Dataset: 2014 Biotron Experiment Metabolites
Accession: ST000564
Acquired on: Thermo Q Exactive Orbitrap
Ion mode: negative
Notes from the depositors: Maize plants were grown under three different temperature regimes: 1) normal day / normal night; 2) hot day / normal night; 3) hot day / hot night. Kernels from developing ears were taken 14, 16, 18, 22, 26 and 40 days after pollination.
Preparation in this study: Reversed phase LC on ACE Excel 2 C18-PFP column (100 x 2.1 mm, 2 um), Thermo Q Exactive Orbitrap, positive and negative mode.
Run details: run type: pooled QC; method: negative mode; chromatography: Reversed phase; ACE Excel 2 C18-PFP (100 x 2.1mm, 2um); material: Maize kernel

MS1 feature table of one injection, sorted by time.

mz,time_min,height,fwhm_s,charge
90.985,8.30,1.7e4,4,-
113.012,8.30,1.6e4,4,-
504.865,8.30,1.6e4,4,-
197.902,8.30,2.0e4,16,-
92.025,8.32,2.1e4,16,-
312.935,8.32,1.9e4,5,-
262.976,8.32,1.6e4,9,-
91.021,8.32,1.5e4,4,-
90.994,8.33,4.7e4,8,-
530.865,8.33,1.8e4,5,-
93.007,8.34,1.1e5,25,-
75.008,8.35,6.9e4,5,-
168.906,8.35,3.2e4,79,-
186.113,8.35,1.5e5,5,1
91.013,8.35,5.5e4,5,-
140.986,8.35,4.2e4,10,-
174.981,8.35,1.9e4,3,-
168.989,8.35,1.7e4,9,-
205.936,8.35,1.5e4,4,-
254.101,8.36,2.6e4,4,-
82.971,8.36,4.1e4,403,-
327.906,8.38,1.5e4,6,-
224.913,8.38,1.6e4,6,-
136.863,8.39,1.3e5,182,-
140.986,8.39,4.2e4,9,-
213.964,8.39,3.0e4,7,-
308.911,8.39,2.7e4,5,-
113.011,8.39,1.8e4,4,-
160.893,8.39,1.5e4,2,-
112.972,8.40,5.1e4,4,-
272.944,8.41,2.2e4,15,-
384.861,8.41,2.0e4,4,-
303.913,8.41,1.9e4,6,-
208.384,8.42,1.8e4,7,-
75.008,8.42,6.4e4,3,-
91.026,8.42,3.4e4,22,-
247.119,8.43,2.6e4,5,-
113.012,8.43,1.6e4,2,-
266.848,8.45,1.8e4,4,-
91.093,8.45,1.7e4,1,-
